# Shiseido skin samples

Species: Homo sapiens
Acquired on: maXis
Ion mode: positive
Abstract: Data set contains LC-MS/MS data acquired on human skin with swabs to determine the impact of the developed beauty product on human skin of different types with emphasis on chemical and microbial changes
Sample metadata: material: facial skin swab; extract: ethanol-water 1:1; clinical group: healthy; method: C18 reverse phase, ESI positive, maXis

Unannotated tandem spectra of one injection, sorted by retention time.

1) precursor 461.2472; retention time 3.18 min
40-100%: 217.1031 361.6809 459.1830
10-40%: 133.0843 175.1030 197.1153 234.0704 256.1787 271.1199 291.0505 339.1701 389.1541 403.1995 429.2001 437.7452 438.1212 442.2932 458.7287

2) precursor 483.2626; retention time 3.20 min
40-100%: 109.0281 134.0901 153.0541 217.1016 218.1059 239.1417 241.1080 261.1282 305.1584 309.1291 333.0650 349.1887 388.2519 393.2119 467.8647 469.8835 481.5353
10-40%: 133.1006

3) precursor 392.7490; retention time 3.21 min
40-100%: 133.0845 177.1116 283.1751
10-40%: 89.0599 134.0910 178.1133 199.1270 221.1168 227.1049 243.1193 327.1994 330.2157 333.1202 333.1686 335.1808 347.1869 351.1265 390.9074

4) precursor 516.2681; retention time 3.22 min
40-100%: 516.2628
10-40%: 133.0877 217.1055 239.1471 393.2056 435.2317 513.2591 513.7591
0-10%: 173.0754 177.1126 189.0446 261.1282 283.1754 348.1715 479.2495 489.2577 507.5018 514.2610

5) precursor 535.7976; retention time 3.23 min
40-100%: 177.1171 233.1139 305.1569 519.2480
10-40%: 132.1061 145.0857 153.0590 197.1298 239.1428 261.1444 329.1520 359.1415 361.1777 373.1174 393.2076 414.1806 481.2724 523.3008

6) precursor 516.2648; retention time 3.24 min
40-100%: 516.2641
10-40%: 261.1292 513.2590
0-10%: 133.0860 177.1136 217.1039 239.1407 292.1051 317.1572 328.1939 393.2147 437.2459 462.2478 498.4940 501.3288 513.7511 513.7792 514.2599

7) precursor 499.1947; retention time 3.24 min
40-100%: 499.1894
10-40%: 151.0393 225.0737 251.8714 456.4467 459.7642 483.2220 484.5550 497.1763
0-10%: 181.0609 199.0609 264.9774 277.0876 331.1224 419.2532 428.7299 470.2182 481.7523

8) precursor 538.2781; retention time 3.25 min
40-100%: 538.2788
10-40%: 133.0845 217.1004 233.0717 239.1515 305.1595 349.1808 535.7786
0-10%: 89.0600 109.0394 126.0364 221.1142 283.1791 371.2273 523.2787 535.2684 535.3173 536.2679

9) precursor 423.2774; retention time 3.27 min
40-100%: 89.0590 149.0606
10-40%: 133.0890 177.1090 181.0503 188.1055 211.0816 215.0811 223.1014 232.1255 243.1670 251.0785 251.1844 256.0623 353.0924 381.0636 403.2066 417.2387

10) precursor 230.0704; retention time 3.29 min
40-100%: 105.0344 230.0723
10-40%: 106.0423 145.0164 146.0212 149.0600 150.0629 163.0311 177.1202 178.9994 179.0269 181.0397 182.0068 197.0097 206.9848 212.1037 215.0262 219.0648

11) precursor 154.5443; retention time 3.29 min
40-100%: 105.0330
10-40%: 106.0373 131.9715 138.1005 145.0140
0-10%: 106.1185 136.0688

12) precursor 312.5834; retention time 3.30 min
40-100%: 181.0486 295.0465
10-40%: 95.0941 99.0526 154.0769 160.0448 170.1104 197.0098 237.0275 237.0865 255.8420 259.9386 272.0194 283.0253 285.0667 292.0619 301.0790 303.1132

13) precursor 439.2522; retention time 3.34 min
40-100%: 89.0589 437.2304
10-40%: 133.0865 157.0824 174.0009 177.1148 210.0708 218.0679 232.1245 254.0592 294.8737 298.1140 307.1530 321.1407 336.8189 382.0742 398.9129 413.1638

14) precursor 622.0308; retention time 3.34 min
40-100%: 622.0281
10-40%: 540.0267
0-10%: 184.0716 240.1309 251.0563 267.9456 269.9389 275.0916 292.9218 309.1095 344.0136 347.9520 441.1328 460.3842 465.2038 569.1857 617.8075 619.2664

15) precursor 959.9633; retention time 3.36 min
40-100%: 959.9636
10-40%: 193.0866 249.0431 305.1501 344.0551 449.0815 526.9518 579.9518 604.9870 659.2382 684.5682 752.4949 787.3140 794.0742 824.6577 897.4720 940.9531 958.0147

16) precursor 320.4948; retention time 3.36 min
40-100%: 89.0597 92.0740 197.0878 205.0360 205.1184 207.0524 219.0144 229.0712 231.0973 233.0675 234.0749 244.0827 277.0948 284.1374 301.0669 302.8752 316.8933 318.9005

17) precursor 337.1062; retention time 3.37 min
40-100%: 335.1846 337.1076
10-40%: 221.0770 325.2437
0-10%: 107.1134 123.1197 143.1104 162.0601 167.0653 178.0272 231.0497 280.1265 303.1026 308.9623 309.1193 319.0242 326.0898 335.0651

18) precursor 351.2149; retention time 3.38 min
40-100%: 351.2151
0-10%: 129.0984 210.1431 221.0829 235.0918 243.0847 270.0060 276.1447 279.1770 280.8369 285.0765 314.0991 320.9071 331.1933 331.2328 333.2229 337.1745 349.1621

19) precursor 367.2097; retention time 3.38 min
40-100%: 251.1280 367.2098
10-40%: 309.1682 365.1364 365.1901
0-10%: 101.0602 107.0818 120.0561 139.0383 168.1111 177.0489 177.1050 250.1908 279.1129 298.9636 307.1635 310.0893 349.2094

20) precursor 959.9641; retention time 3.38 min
40-100%: 959.9719
10-40%: 177.0575 291.1922 313.0956 335.1868 347.0463 443.9857 456.1311 466.8818 694.2060 705.0253 722.1778 766.7542 838.0579 861.0052 867.8767 894.6662 902.0323

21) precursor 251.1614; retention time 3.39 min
40-100%: 234.9514
10-40%: 95.0862 137.0932 177.1257 178.9674 191.9763 198.9334 205.0654 223.9574 231.0691 251.1613
0-10%: 232.0513 235.1784 242.0881 248.1300

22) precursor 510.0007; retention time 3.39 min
40-100%: 133.0842 227.0906 318.9269 343.9554 472.3041 485.2228 498.5097 507.4930
10-40%: 137.0648 151.0970 199.9917 210.0225 382.9027 451.4834 454.1036 471.6959 483.2830 499.5002

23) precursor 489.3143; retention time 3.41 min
40-100%: 133.0862 177.1126 480.8044 483.2796
10-40%: 89.0612 118.0265 166.0908 189.0421 232.1244 233.0715 239.1492 243.1521 247.1285 276.1519 283.1743 298.1636 333.8834 481.7458

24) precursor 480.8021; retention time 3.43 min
40-100%: 89.0598 133.0891 207.0843 281.1487 312.0809 323.1640 353.2221 381.1602 427.7424 435.8419 446.8554 479.2716
10-40%: 179.1032 197.0951 219.0320 330.3015 343.1785 410.8627

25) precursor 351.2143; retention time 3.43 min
40-100%: 351.2146
10-40%: 174.0767 218.1009 233.0665
0-10%: 152.0644 189.0454 205.1066 207.0497 240.1084 251.0891 255.0727 262.1228 277.1063 303.1096 306.1467 331.2336 333.1956 349.1546

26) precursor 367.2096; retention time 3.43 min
40-100%: 365.1938 367.2097
10-40%: 93.0678 97.0654 161.0679 209.0971 252.1405 267.1629 268.1519 275.1352 277.1905 305.1718 309.1697 320.0013 343.6611 349.1628 349.2024 365.1401

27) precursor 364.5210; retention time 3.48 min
40-100%: 89.0612 133.0853 233.0710 251.0801 262.1227
10-40%: 174.0696 177.1088 189.0490 196.0874 207.0559 233.7846 249.1207 263.1401 281.0624 289.1426 303.1084 327.8392 337.6670

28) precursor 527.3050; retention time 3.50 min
40-100%: 133.0865
10-40%: 89.0597 134.0890 177.1127 221.1372 239.1488 276.1642 283.1730 327.2011
0-10%: 90.0647 166.0865 175.0987 219.1237 232.1290 243.1680 353.2161 524.8317 527.2987

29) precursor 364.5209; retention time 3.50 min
40-100%: 89.0599 133.0848 177.1134
10-40%: 101.0595 102.0666 131.0690 144.0814 167.0702 199.1196 205.0816 221.1346 265.1702 283.1722 284.1757 307.1343 327.2054 333.1691 356.6582

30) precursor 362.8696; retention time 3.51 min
40-100%: 89.0578 133.0857
10-40%: 102.0605 125.0988 134.0966 135.0967 174.0732 175.1008 177.1279 186.1191 189.0428 215.0590 248.1085 259.1467 269.9625 307.1437 348.1374 350.0888

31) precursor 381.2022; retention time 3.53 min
40-100%: 379.1954
10-40%: 133.0862 189.0442 207.0530 277.0945 321.1231 365.1483
0-10%: 108.8514 128.9814 178.1171 195.0501 198.0791 230.0825 240.1135 254.0789 258.0562 285.1419 336.1441

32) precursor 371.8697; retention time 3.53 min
40-100%: 89.0609 133.0856 177.1116 277.1028 283.1841
10-40%: 161.0671 174.0706 189.0526 193.1561 217.1031 218.0966 224.1304 234.0698 259.0985 316.9381 343.0986 361.1039 369.8807

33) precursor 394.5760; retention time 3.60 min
40-100%: 89.0597 133.0863 177.1134
10-40%: 102.0690 124.0803 144.0757 155.1016 178.1107 221.1421 283.1735 327.2102
0-10%: 117.0638 134.0946 161.1189 166.0943 195.1180 217.1112 239.1480

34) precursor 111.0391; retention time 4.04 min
40-100%: 88.0221 97.0276 99.0094 106.0128

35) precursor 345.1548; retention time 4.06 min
40-100%: 345.1554
10-40%: 127.0764 129.0553 192.0827 217.1098 218.1199 223.1362 227.1391 283.1797 296.1730 299.1714 314.1374 341.1003 343.1997 343.2682
0-10%: 215.0602 336.9841 339.8926

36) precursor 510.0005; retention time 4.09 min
40-100%: 507.2660 507.4985 508.0071
10-40%: 159.1000 315.1553 327.6673 387.9876 395.4872 405.4943 425.1327 432.9225 436.0698 491.9384 498.4903 498.9938 499.5247 500.4851 508.4966

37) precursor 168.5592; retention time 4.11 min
40-100%: 105.0368
10-40%: 112.9894 129.9756 146.9979 148.0438 149.9567 151.0328 151.1117 163.0265
0-10%: 126.9201

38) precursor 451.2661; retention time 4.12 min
40-100%: 451.2644
10-40%: 160.9908 177.1143 209.0849 219.1329 336.1786 398.9947 401.1630 433.2801 449.2601
0-10%: 79.0063 101.0217 131.0454 179.0055 233.0909 277.1858 309.1667 335.1938

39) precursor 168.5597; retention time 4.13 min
40-100%: 105.0340
10-40%: 121.0605 126.1061 137.0085 154.9047 158.0550

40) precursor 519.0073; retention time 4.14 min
40-100%: 133.0931 498.4946 507.4996
10-40%: 103.0755 147.1017 203.0616 233.0697 236.0798 283.3096 288.1400 292.1247 395.4619 452.0191 459.6548 478.4085 508.4910 516.5180 517.2794

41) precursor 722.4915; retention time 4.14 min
40-100%: 722.4869
10-40%: 117.0924
0-10%: 209.0022 222.0640 233.0695 253.0860 305.1570 321.1074 337.1055 338.1364 347.1808 355.1562 411.0743 518.3162 546.0919 560.0951 695.3798 719.6544

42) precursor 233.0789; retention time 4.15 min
40-100%: 233.0772
0-10%: 205.0383 213.9234 221.1051 230.9211

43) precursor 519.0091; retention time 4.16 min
40-100%: 103.0763 498.4935 507.4913
10-40%: 80.0555 147.1055 177.1056 233.0747 240.1259 297.1872 350.1894 373.2993 466.2256 500.2731 501.2718 508.0183 511.5263 517.2627 517.3418

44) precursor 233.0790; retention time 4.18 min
40-100%: 233.0794
10-40%: 95.0867 125.0581 147.0543 193.9451 195.9112 216.0659
0-10%: 198.9277

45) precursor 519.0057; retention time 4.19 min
40-100%: 133.0832 498.4910 507.4988
10-40%: 103.0791 149.0981 158.0872 177.1154 221.1399 239.0884 241.1555 366.0786 382.7394 433.9478 504.2678 506.9337 507.9987 508.7701 517.1885

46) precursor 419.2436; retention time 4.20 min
40-100%: 417.2430 419.2396
10-40%: 89.0582 103.0730 117.0877 129.0936 147.1014 233.1517 261.1049 297.1712 299.2219 304.8890 330.1218 390.3390 400.2272 401.2209 411.5072 412.3149

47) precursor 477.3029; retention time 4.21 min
40-100%: 477.3023
10-40%: 85.0672 475.2581
0-10%: 108.0874 147.1017 177.1127 179.0709 185.0923 193.1084 223.0596 225.1157 286.0899 307.1086 310.0890 353.3387 429.8085 460.9870 474.7019

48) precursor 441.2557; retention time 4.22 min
40-100%: 441.2565
10-40%: 103.0765 117.0911 233.0627 351.1263
0-10%: 153.0801 155.0710 177.0910 182.0996 205.1465 234.0988 260.0735 289.1590 332.0332 377.3956 431.3847 438.2431 439.2630

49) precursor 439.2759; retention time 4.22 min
40-100%: 103.0766 147.1015
10-40%: 133.0883 158.0939 161.1694 177.1055 178.0587 187.0259 209.1449 222.1544 262.1595 307.1592 362.1644 405.2025 417.3951 419.2371 437.2441 437.2899

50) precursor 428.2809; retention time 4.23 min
40-100%: 89.0583 117.0896
10-40%: 87.0469 109.0259 109.0646 120.0955 126.0548 129.0729 145.0855 160.0925 177.1135 204.1290 222.1531 233.0820 271.1042 340.3882 390.8521 428.2816

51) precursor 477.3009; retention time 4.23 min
40-100%: 477.3044
10-40%: 114.0489 127.1083 161.1265 203.1230 219.1318 231.1841 238.1284 271.1478 283.8943 289.1382 358.6831 358.9434 397.7962 455.8948 456.7486 458.0508 475.2536

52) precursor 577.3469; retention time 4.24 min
40-100%: 103.0837 117.0994 133.0829 161.1200 166.0957 177.1129 193.0502 233.0690 244.1315 245.1348 345.1319 370.3693 400.0513 416.2253 439.9227 463.2564 539.3368 575.3103

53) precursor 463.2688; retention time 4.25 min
40-100%: 463.2678
10-40%: 103.0732 460.7977
0-10%: 107.0536 117.0895 147.1019 159.1045 195.1069 246.1450 249.1568 273.1200 285.1709 367.8486 374.9584 407.2277 447.2785 461.2096 461.3004

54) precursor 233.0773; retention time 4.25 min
40-100%: 187.0257 215.1772

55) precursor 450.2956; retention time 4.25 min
40-100%: 103.0735 147.1018 191.1279 433.2603 448.2477
10-40%: 99.0785 117.0914 133.0850 169.1060 182.1283 192.1537 215.1346 235.1514 249.1936 253.1651 347.6633 429.2138 432.2197

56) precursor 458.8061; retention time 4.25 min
40-100%: 103.0751
10-40%: 89.0629 104.0817 147.1027 151.0767 159.0335 166.1008 209.1355 217.1438 233.0688 253.1645 279.1067 303.1396 311.9171 425.2575 437.4907 447.2571 457.2915

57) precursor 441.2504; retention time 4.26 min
40-100%: 103.0732 117.0902 289.8142 441.2559
10-40%: 109.0675 135.0795 217.1449 267.9504 282.3277 309.3335 334.1942 355.3242 369.1414 370.8799 392.0095 400.2088 413.8441 439.2030

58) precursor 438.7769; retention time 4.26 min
40-100%: 117.0922 147.1120 170.8989 174.1197 187.1114 195.1039 291.0760 331.9001 392.7077 436.3155 437.1816
10-40%: 103.0758 169.1158 175.0753 213.1063 249.1773 275.9724 406.2438

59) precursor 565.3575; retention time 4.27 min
40-100%: 565.3574
10-40%: 133.0894
0-10%: 105.0647 113.0589 175.0583 179.0818 225.1924 229.9223 243.1169 293.1833 338.1043 360.1602 484.3015 522.9844 547.3590 563.2583 563.3171 563.3706

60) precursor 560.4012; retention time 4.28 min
40-100%: 560.3979
10-40%: 93.0716 101.0608 103.0754 109.0680 175.1380 177.0682 193.0660 195.1514 280.1971 281.1953 299.0714 317.1182 424.8948 460.7568 461.1414 539.9973 558.8381

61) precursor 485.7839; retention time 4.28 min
40-100%: 485.7833
10-40%: 89.0592 103.0776 147.1001 173.0954 177.1149 191.1278 202.1199 209.1362 231.1409 261.0375 267.1206 419.2398 450.0251 450.8478 483.2688 483.3065 483.8104

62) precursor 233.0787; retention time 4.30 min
40-100%: 233.0787
10-40%: 163.9630 191.9617 193.0465 203.9450 217.1423 224.0830
0-10%: 170.9934 191.0436 207.0692 216.9415

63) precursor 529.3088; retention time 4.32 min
40-100%: 529.3097
10-40%: 89.0591 103.0761 133.0909 147.1006 177.1121 526.3093 526.8271 527.3170
0-10%: 137.0671 165.1222 191.1292 217.1255 395.4864 442.4734 507.4972 519.0008 527.7957

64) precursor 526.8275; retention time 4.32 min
40-100%: 89.0601 103.0783 148.1036 253.1655
10-40%: 133.0860 147.1019 161.1191 165.0996 171.0991 177.1160 180.1082 205.1455 218.1189 224.1306 271.1555 439.0945 524.2627 525.3074

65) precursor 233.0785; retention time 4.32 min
40-100%: 187.0264 213.0407 223.0501
10-40%: 173.9298 215.0180

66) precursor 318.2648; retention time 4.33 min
40-100%: 199.1685 318.2631
10-40%: 95.0982 183.0834 200.1734 202.1087 204.0767 231.0523 233.2241 285.1852 296.1589 299.0890
0-10%: 131.0775 241.1609 269.8690 274.1510 299.9047

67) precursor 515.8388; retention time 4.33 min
40-100%: 89.0605 103.0747
10-40%: 87.0461 107.0504 117.0943 133.0852 147.1008 161.1178 177.1119 191.1295 221.0821 221.1462 228.1406 284.1473 333.1954 334.8115 507.4911 514.3047

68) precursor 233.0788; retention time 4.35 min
40-100%: 233.0779
0-10%: 168.9441 192.1057 213.0997 221.0314

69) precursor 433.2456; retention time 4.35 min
40-100%: 227.1264 245.1417 415.2303 433.2498
10-40%: 97.0975 119.0859 125.0963 207.1095 215.1409 228.1266 276.0835 301.2114 314.1984 388.2295 397.2233 402.2470 416.2354 431.2379

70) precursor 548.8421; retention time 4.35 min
40-100%: 103.0782 117.0906 177.1103 548.8381
10-40%: 83.0908 89.0598 115.9584 133.0830 143.1033 147.1004 191.0695 231.1513 319.1689 377.1799 473.2433 525.9976 528.3549 546.3792

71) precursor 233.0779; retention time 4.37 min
40-100%: 233.0794
10-40%: 183.0751 187.1440
0-10%: 177.0623 179.1081 191.0887 204.9364 209.9568

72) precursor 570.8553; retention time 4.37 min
40-100%: 103.0757 133.0889 147.1008 570.8536
10-40%: 87.0792 114.0879 181.1155 192.1215 199.1028 241.1388 298.1943 312.1808 389.2252 441.3016 503.3146 568.3929 569.2537 569.3015

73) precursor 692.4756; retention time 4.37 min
40-100%: 692.4716
10-40%: 105.0700 117.0945 131.0909 159.0829 189.0440 190.1044 209.1488 221.1411 250.1730 253.1584 278.0998 397.0788 404.1805 423.2491 425.8554 479.4512 573.9622

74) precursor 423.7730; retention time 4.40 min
40-100%: 103.0760 117.0915 133.0880 147.0990
10-40%: 89.0613 115.0763 118.0955 148.1078 161.1148 165.0977 165.1159 176.1291 177.1130 191.1265 241.1417 245.1337 327.2012 421.2392
